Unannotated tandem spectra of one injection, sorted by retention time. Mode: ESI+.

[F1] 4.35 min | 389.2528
Mass  Height
143.1062  15
149.0270  19
202.1076  14
208.9660  13
260.1070  13
284.1039  14
298.0498  13
316.0154  14
387.2362  19
389.2524  100

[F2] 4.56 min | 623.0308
Mass  Height
207.1021  14
331.9487  16
333.9529  18
393.9712  23
455.9873  30
475.9920  23
496.0081  14
540.0056  100
558.0167  25
623.0311  64

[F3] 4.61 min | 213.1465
Mass  Height
91.0591  15
118.0679  11
130.0643  27
144.0441  15
158.0601  10
159.0680  100
169.0868  10
172.0733  34
184.0762  11
200.1164  11

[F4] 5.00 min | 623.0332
Mass  Height
151.0025  20
352.9465  21
353.2319  23
393.9695  19
475.9913  26
477.9897  32
540.0038  53
541.0035  19
558.0157  28
623.0349  100

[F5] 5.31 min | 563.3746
Mass  Height
142.9445  12
276.1358  12
310.9340  15
347.1667  14
357.1790  11
358.8376  13
399.1991  14
405.2709  15
449.1790  12
563.3788  100

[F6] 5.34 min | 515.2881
Mass  Height
151.0049  9
198.0884  9
202.1094  11
226.1742  11
231.9263  9
258.1476  100
259.1510  13
269.1773  9
334.8734  9
405.2430  11

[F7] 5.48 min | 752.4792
Mass  Height
145.1082  15
176.0719  14
215.0906  15
246.9816  14
266.1490  100
284.1661  27
285.2206  15
458.1293  14
509.3105  14
549.1028  15

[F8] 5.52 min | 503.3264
Mass  Height
203.9874  3
233.8708  3
242.1544  3
243.9855  3
244.1693  100
245.1714  28
246.1701  4
260.1647  64
260.2172  3
261.1678  18

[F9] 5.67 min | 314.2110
Mass  Height
156.0800  18
159.0673  100
172.0742  58
183.0656  24
184.0757  33
186.0906  21
198.0964  24
296.1967  53
297.2029  37
312.1936  17

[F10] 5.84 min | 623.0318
Mass  Height
282.2792  24
393.9734  36
413.9774  37
415.9703  20
475.9917  28
477.9897  31
540.0046  94
541.0022  22
558.0179  28
623.0325  100

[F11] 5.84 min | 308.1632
Mass  Height
124.9610  21
159.0665  64
172.0772  100
173.0817  29
184.0751  63
185.0832  48
186.0894  26
198.0894  22
219.8515  23
308.1642  22

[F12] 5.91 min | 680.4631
Mass  Height
185.1275  47
316.8793  50
337.2680  52
348.9843  46
393.1223  44
425.1460  44
459.2368  45
532.1047  48
623.0471  47
680.4678  100

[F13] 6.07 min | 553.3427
Mass  Height
183.8692  9
252.1697  9
268.1708  34
269.1696  15
270.1851  30
286.1775  100
286.2334  9
287.1844  28
296.7974  9
381.9813  10

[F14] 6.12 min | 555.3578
Mass  Height
259.0119  12
268.1672  27
269.1792  11
270.1848  100
271.1910  19
286.1818  80
287.1835  26
437.1920  29
438.2011  20
439.1987  12

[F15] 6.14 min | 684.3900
Mass  Height
267.7934  4
268.1681  19
269.1725  6
270.1851  100
270.2374  4
271.1892  25
272.1889  5
274.1808  4
437.1939  15
438.1977  6

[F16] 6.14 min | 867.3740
Mass  Height
107.0867  4
137.0066  4
286.9492  4
297.9082  4
413.1772  4
437.1889  6
453.1680  100
454.1695  21
455.1658  11
456.1728  5

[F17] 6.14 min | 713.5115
Mass  Height
126.0500  11
280.2588  14
281.2733  15
282.2778  21
297.2885  9
298.2685  11
299.3057  100
300.3088  15
301.3150  10
437.1902  21

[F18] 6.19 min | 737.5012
Mass  Height
125.0942  8
177.1365  8
184.0686  8
233.1752  8
251.1005  9
306.2826  8
437.1941  100
438.1953  30
453.1511  8
737.5005  65

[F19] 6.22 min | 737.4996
Mass  Height
184.0751  23
239.2335  16
304.1643  13
324.3108  14
437.1928  100
438.0259  15
438.1974  19
549.0381  15
615.1431  15
737.5028  59

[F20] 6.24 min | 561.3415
Mass  Height
270.1817  15
272.2001  32
273.2028  17
288.1977  34
289.1931  13
291.1628  12
292.1657  100
293.1703  18
294.1825  44
355.0031  11

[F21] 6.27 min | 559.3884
Mass  Height
270.1851  41
271.1892  12
272.1997  100
273.2047  17
284.1963  5
286.1812  8
288.1947  80
289.1985  20
292.1648  4
294.1786  6

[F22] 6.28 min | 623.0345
Mass  Height
272.1970  33
292.1715  26
331.9529  43
415.9762  30
455.9888  30
457.9766  34
477.9831  28
540.0052  100
541.0115  30
623.0308  99

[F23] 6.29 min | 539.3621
Mass  Height
174.8162  2
184.0904  2
185.0859  3
190.8372  2
270.0745  2
270.1852  100
271.1871  17
272.2002  92
273.2038  8
492.1166  2

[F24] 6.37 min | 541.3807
Mass  Height
204.0611  9
224.8934  9
270.1865  95
271.1845  26
272.0876  10
272.2002  100
273.2050  30
337.1251  9
390.8705  8
451.9214  15

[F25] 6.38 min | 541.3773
Mass  Height
180.0320  14
223.0578  13
247.8696  15
257.0764  12
270.1840  66
271.1840  15
272.1983  100
273.2086  13
274.2100  13
293.1849  14

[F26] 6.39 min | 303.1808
Mass  Height
147.0679  22
158.0614  24
159.0671  46
162.0559  16
175.0631  40
184.0739  24
199.0903  18
260.1637  100
261.1661  42
286.1795  18

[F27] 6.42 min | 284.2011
Mass  Height
146.0613  26
158.0611  19
159.0685  100
172.0759  56
175.0629  74
183.0698  20
184.0748  32
185.0842  17
186.0542  36
186.0891  32

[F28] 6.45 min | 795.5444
Mass  Height
117.0894  13
209.0870  13
211.1010  11
289.0205  12
353.2307  13
562.9877  11
607.5646  11
639.2731  11
705.3088  11
795.5450  100

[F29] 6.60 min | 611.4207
Mass  Height
159.0785  8
296.1992  6
298.2152  78
299.2211  28
314.2108  100
314.9998  6
315.2123  22
316.2206  9
435.8199  6
466.1855  6

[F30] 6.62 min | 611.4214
Mass  Height
114.9354  12
282.2806  11
296.1958  31
298.2159  100
299.2155  36
314.2091  86
315.2127  39
316.2216  16
421.1796  11
472.2394  12

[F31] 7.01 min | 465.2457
Mass  Height
85.0976  7
171.1352  6
215.1260  6
233.7557  7
327.2863  9
355.0952  8
369.0544  7
376.2494  6
447.3910  7
465.2444  100

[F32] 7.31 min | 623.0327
Mass  Height
184.0750  22
247.9263  25
309.9559  24
326.2442  23
351.9612  32
415.9733  37
477.9964  63
540.0001  93
621.4207  23
623.0321  100

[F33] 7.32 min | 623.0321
Mass  Height
331.9637  36
353.9667  22
393.9668  23
455.9844  22
475.9934  23
477.9880  39
540.0063  67
541.0096  31
558.0160  37
623.0307  100

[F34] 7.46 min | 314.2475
Mass  Height
159.0678  33
160.0722  11
172.0766  23
173.0787  12
175.0640  10
184.0751  25
185.0823  12
189.0729  7
312.2332  7
314.2480  100

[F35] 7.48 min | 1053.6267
Mass  Height
356.1021  12
379.1644  12
527.3103  14
544.2747  13
546.3507  28
547.3586  17
549.3014  100
550.3053  42
551.3069  29
965.0084  15

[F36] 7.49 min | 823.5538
Mass  Height
153.1550  9
331.2607  10
358.2021  9
379.1700  12
381.2826  10
415.2122  11
463.2073  13
479.3289  12
527.3188  100
528.3203  25

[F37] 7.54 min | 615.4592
Mass  Height
135.0936  14
166.1581  12
181.1595  12
259.1622  13
319.2260  100
335.1866  12
393.2523  13
408.2662  12
519.3265  14
537.3301  13

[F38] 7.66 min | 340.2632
Mass  Height
159.0679  30
172.0742  52
173.0812  22
184.0735  17
187.0973  8
198.0921  18
199.0937  12
200.1028  8
212.1065  8
340.2641  100

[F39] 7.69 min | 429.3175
Mass  Height
133.0635  11
147.1171  12
221.0261  10
229.0113  10
250.1189  10
312.2958  22
312.8124  11
350.2777  11
370.1930  11
429.3196  100

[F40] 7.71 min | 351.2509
Mass  Height
92.0483  10
159.0696  45
168.1758  10
172.0764  100
173.0804  11
200.1026  21
214.1200  13
254.1487  12
282.1877  12
351.2536  12

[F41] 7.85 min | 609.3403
Mass  Height
164.0738  7
177.1341  7
185.0842  7
225.0815  7
286.1483  7
345.2512  7
379.1705  14
492.2092  7
607.4027  9
609.3387  100

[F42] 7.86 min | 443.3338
Mass  Height
144.0829  11
235.1709  9
283.2700  23
284.2669  16
285.1337  9
341.3177  9
399.2335  10
441.2981  10
441.3969  11
443.3336  100

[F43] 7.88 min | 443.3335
Mass  Height
95.0849  16
156.1063  20
173.1066  13
191.1805  13
232.8839  15
264.2881  19
284.2654  13
352.2783  16
440.4152  16
443.3346  100

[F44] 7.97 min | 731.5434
Mass  Height
86.0962  7
184.0726  55
315.1064  5
343.2187  5
377.2669  100
378.2704  34
381.2623  5
563.5004  5
727.4082  7
728.4370  15

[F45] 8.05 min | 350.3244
Mass  Height
109.1017  15
159.0658  69
172.0757  100
173.0820  28
184.0760  33
185.0786  21
186.0902  53
198.0922  33
228.1363  36
264.2591  18

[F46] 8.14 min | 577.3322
Mass  Height
107.0889  6
119.0096  7
149.0219  7
233.1108  9
379.1720  100
380.1741  16
381.1749  19
407.2018  43
408.2140  13
577.3279  27

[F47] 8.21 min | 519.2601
Mass  Height
173.0176  13
185.0678  12
215.1431  11
286.1816  19
324.1245  12
403.2786  11
436.2386  13
468.2773  12
517.3285  13
519.2604  100

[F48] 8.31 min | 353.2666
Mass  Height
99.0678  23
159.0667  100
160.0785  28
161.0640  22
164.9840  30
172.0765  63
173.0788  26
177.0519  28
186.0902  35
211.0661  25

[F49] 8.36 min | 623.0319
Mass  Height
188.9717  21
265.2636  31
289.9438  29
353.9503  25
393.9734  25
477.9881  33
478.9589  23
540.0051  65
540.0765  23
623.0317  100

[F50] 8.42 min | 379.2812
Mass  Height
133.0610  16
159.0664  38
172.0766  100
173.0826  42
185.0075  10
186.0897  39
228.1330  17
242.1545  20
282.1902  15
338.2506  11

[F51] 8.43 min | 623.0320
Mass  Height
169.0168  19
184.0697  43
264.2716  31
393.9618  41
455.9873  22
477.9860  32
539.4980  19
539.8628  21
540.0026  49
623.0286  100

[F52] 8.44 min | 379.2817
Mass  Height
101.0383  15
102.9463  16
133.1047  15
159.0680  42
172.0759  100
173.0784  26
228.1377  23
237.1902  16
270.1824  31
272.1306  15

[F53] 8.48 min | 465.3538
Mass  Height
89.0614  16
130.9463  14
186.1783  15
207.1025  13
236.1413  12
311.2922  60
368.3505  48
369.3513  14
429.2751  14
465.3567  100

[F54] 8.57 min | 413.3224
Mass  Height
83.0831  11
95.0833  11
107.0865  10
116.0311  12
184.0684  10
186.0858  11
264.2717  20
265.2508  16
371.0802  13
413.3230  100

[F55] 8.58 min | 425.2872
Mass  Height
81.0673  3
95.0842  2
106.0686  3
109.0652  5
136.1769  3
169.0867  3
171.1375  2
244.1997  3
320.9933  2
425.2875  100

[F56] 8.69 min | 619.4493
Mass  Height
88.0513  34
108.0847  37
117.0894  38
137.1044  42
175.1303  100
233.1743  60
264.2652  43
274.8891  37
291.2249  42
513.4349  39

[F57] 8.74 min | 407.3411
Mass  Height
97.0698  13
117.0872  12
125.0037  15
133.1025  12
182.0838  36
184.0762  21
238.9540  12
341.9424  14
347.2932  15
407.3426  100

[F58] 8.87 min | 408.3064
Mass  Height
86.0942  33
132.9945  32
182.0825  33
184.0731  100
195.0905  37
209.1067  28
214.9186  29
236.1575  28
250.1769  32
264.2646  37

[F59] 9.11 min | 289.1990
Mass  Height
146.0606  24
147.0679  25
175.0627  100
176.0629  14
186.0566  10
187.0567  13
188.0702  32
189.0763  19
287.1837  11
289.1968  19

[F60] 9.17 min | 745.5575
Mass  Height
165.1626  15
184.0730  77
263.2322  14
382.2981  26
383.3012  19
385.2377  26
603.5314  100
604.5366  46
605.5486  53
745.5575  13

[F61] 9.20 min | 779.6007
Mass  Height
146.9804  11
184.0728  22
381.2967  17
382.2981  6
420.0012  5
421.2919  100
422.2929  25
423.2984  6
577.5173  6
591.5652  5

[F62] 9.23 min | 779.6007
Mass  Height
146.9775  44
184.0726  58
195.0036  12
293.7473  12
387.1037  13
417.2441  14
421.2886  100
422.2896  25
599.5504  12
681.4099  12

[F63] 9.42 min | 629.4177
Mass  Height
87.0437  91
113.1077  48
200.1304  44
206.1452  43
233.1722  44
247.1192  45
261.1645  100
291.2160  44
364.2048  41
570.4640  41

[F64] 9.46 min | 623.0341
Mass  Height
111.0013  22
264.2700  89
265.2744  30
282.2724  28
293.3209  22
393.9664  29
415.9732  42
475.9951  26
540.0015  93
623.0307  100

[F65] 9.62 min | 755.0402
Mass  Height
117.0901  22
118.0939  17
157.1020  12
175.1316  14
184.0733  100
186.1268  19
215.1466  16
291.2160  12
353.2675  14
613.5493  11

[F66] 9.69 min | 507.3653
Mass  Height
102.9676  13
139.0241  13
174.1543  10
174.9895  10
195.1032  12
232.1019  11
261.8571  11
313.2718  18
504.4204  12
507.3618  100

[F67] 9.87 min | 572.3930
Mass  Height
87.0432  13
177.0899  13
239.0709  16
248.1239  14
266.1357  18
400.2411  21
460.2679  13
461.3001  25
512.3688  19
572.3901  100

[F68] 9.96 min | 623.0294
Mass  Height
252.2686  31
264.2676  100
265.2726  31
282.2914  23
309.9428  31
393.9716  23
477.9952  29
540.0022  64
558.0192  25
623.0320  73

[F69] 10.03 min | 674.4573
Mass  Height
100.0769  37
142.1221  39
156.1375  100
157.1414  24
170.1533  26
200.1638  60
264.2651  26
284.1275  47
333.2136  20
671.5887  21

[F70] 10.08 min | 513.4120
Mass  Height
95.0844  5
107.8451  6
150.0467  4
230.1168  5
256.2637  10
283.2639  5
303.8285  5
345.1591  5
457.2796  10
513.4119  100

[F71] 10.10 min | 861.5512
Mass  Height
415.1749  97
416.1778  35
471.2391  100
472.2427  24
527.3004  87
528.3032  40
581.2377  35
619.2912  23
637.3001  25
731.4131  29

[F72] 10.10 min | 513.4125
Mass  Height
95.0960  4
134.0882  3
213.1101  4
236.1872  3
256.2621  3
287.8355  3
309.1843  3
337.1512  3
346.0237  3
513.4128  100

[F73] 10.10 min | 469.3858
Mass  Height
83.0489  3
97.0933  3
117.0937  3
125.0922  3
163.1432  4
221.1208  3
259.1687  3
322.2131  3
333.2062  3
469.3860  100

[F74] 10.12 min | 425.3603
Mass  Height
147.0787  10
162.9251  7
301.9846  6
342.0235  6
366.3787  6
392.2679  6
397.0621  9
422.3435  7
423.3286  9
425.3604  100

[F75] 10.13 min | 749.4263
Mass  Height
85.1032  14
87.0433  26
107.0847  14
184.0713  100
185.0752  15
334.1640  15
604.5401  34
605.5470  39
606.5529  20
747.4670  15

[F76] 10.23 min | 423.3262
Mass  Height
149.1304  6
185.8806  6
188.1505  6
291.7718  6
335.2021  6
365.3146  5
407.2928  12
408.2998  6
409.3016  5
423.3265  100

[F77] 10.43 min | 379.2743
Mass  Height
95.0872  18
169.0747  26
197.0992  13
197.1327  15
207.0932  13
208.0962  13
211.0834  20
233.0994  14
238.1257  15
379.2743  100

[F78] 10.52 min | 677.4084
Mass  Height
264.2645  17
301.1039  17
333.2460  18
391.2613  47
393.2562  29
465.3333  21
475.3589  17
577.4506  17
675.5217  66
677.4108  100

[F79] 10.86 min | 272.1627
Mass  Height
146.0587  48
147.0701  20
159.0680  32
175.0608  100
184.0727  41
186.0537  34
186.0892  24
188.0719  23
200.0666  21
272.1661  19

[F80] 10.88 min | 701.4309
Mass  Height
116.0828  8
153.0543  8
184.0717  9
216.0309  8
264.2646  13
520.5047  10
589.3813  8
605.5366  7
614.7399  7
701.4302  100

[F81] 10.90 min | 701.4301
Mass  Height
165.1094  12
264.2710  59
265.2715  16
286.1842  14
313.1780  18
387.2213  12
520.5055  21
682.5632  14
698.4736  13
701.4319  100

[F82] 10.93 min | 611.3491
Mass  Height
87.0433  12
104.9997  11
263.1972  15
299.3060  15
313.1813  100
314.1850  11
315.1872  16
553.3880  94
554.3932  25
609.3330  21

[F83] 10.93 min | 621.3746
Mass  Height
264.2660  97
265.2694  30
313.1792  76
314.1772  31
362.3040  37
553.3898  71
554.4032  60
619.3676  100
619.5940  25
621.3715  30

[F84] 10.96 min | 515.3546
Mass  Height
142.1377  15
168.0056  13
199.1756  13
277.1148  13
280.1343  12
284.2650  15
284.9357  12
293.1411  11
427.8186  11
515.3563  100

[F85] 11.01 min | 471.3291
Mass  Height
137.1346  13
139.0759  18
189.0210  12
236.0560  17
261.0186  16
294.7874  14
309.0761  14
316.2253  12
469.3635  13
471.3302  100

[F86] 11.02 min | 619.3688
Mass  Height
163.1535  22
249.1110  23
263.1974  22
264.2713  37
265.2736  28
380.3090  22
455.9913  26
540.0057  34
617.6636  25
619.3691  100

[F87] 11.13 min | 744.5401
Mass  Height
184.0729  32
290.1300  18
308.1441  37
603.5358  41
604.5395  30
605.5466  42
606.5399  22
632.4212  19
742.5203  37
744.5477  100

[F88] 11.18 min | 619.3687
Mass  Height
121.1090  21
229.9297  17
264.2665  42
273.1711  17
282.2787  42
289.9301  17
332.3031  19
342.2032  17
540.0101  18
619.3625  100

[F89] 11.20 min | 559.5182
Mass  Height
80.0245  17
172.0361  16
264.9157  15
337.3192  16
349.1998  14
359.2298  15
515.3199  25
556.4694  17
557.3654  17
559.5116  100

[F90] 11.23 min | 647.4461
Mass  Height
63.8905  11
211.0591  16
264.2679  100
265.2732  12
282.2822  20
474.3004  14
476.3013  14
536.3345  15
590.4508  13
647.4445  73

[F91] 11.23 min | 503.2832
Mass  Height
110.0631  14
164.1501  14
207.1196  11
339.1469  10
380.7429  11
399.2434  10
457.2737  16
458.2872  19
501.3722  11
503.2841  100

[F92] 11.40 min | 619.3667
Mass  Height
156.1337  20
210.8930  19
235.1649  21
244.1690  19
264.2681  65
282.2777  43
416.9556  18
540.0090  30
585.3691  18
619.3660  100

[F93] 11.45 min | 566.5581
Mass  Height
264.2672  72
282.2793  100
283.2659  21
299.3128  25
310.3109  79
310.3875  21
311.3164  27
311.3724  18
327.3303  19
564.5238  21

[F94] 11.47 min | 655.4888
Mass  Height
264.1235  39
264.2697  23
265.1291  33
313.2695  25
315.1335  23
317.2110  52
373.2332  24
495.2746  26
547.3856  22
655.4901  100

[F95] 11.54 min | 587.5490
Mass  Height
85.1140  15
137.1321  17
265.1769  29
286.1818  13
289.1859  13
413.2173  13
584.5756  13
585.4169  13
585.6190  18
587.5504  100

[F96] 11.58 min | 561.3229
Mass  Height
93.0687  12
137.0693  16
264.2712  93
265.2707  18
282.2848  23
515.3730  12
558.4948  12
559.3852  28
559.5156  40
561.3278  100

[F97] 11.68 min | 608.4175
Mass  Height
97.0967  14
175.1342  16
266.2760  15
283.2635  17
299.3127  15
313.2870  19
342.1956  14
588.3796  14
605.3848  14
608.4177  100

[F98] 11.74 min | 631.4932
Mass  Height
319.2246  28
474.3126  100
475.3188  41
475.3802  20
530.3756  75
531.3770  47
586.4387  77
587.4434  36
588.4565  25
631.4882  69

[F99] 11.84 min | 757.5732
Mass  Height
86.0927  15
120.9693  15
145.0857  14
146.9774  22
184.0733  100
229.1382  14
273.1849  16
373.3290  15
590.3489  21
757.5698  85

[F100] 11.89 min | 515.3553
Mass  Height
102.0921  13
256.2744  10
281.2934  11
284.2651  16
286.3536  11
336.8066  13
399.7997  13
432.3204  10
513.5126  12
515.3555  100

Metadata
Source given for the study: Homo sapiens
Mass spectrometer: maXis
Preparation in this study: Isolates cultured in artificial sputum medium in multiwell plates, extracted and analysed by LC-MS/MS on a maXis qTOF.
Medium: artificial sputum medium
Material: culture
Dataset: CF Strains ASM Media
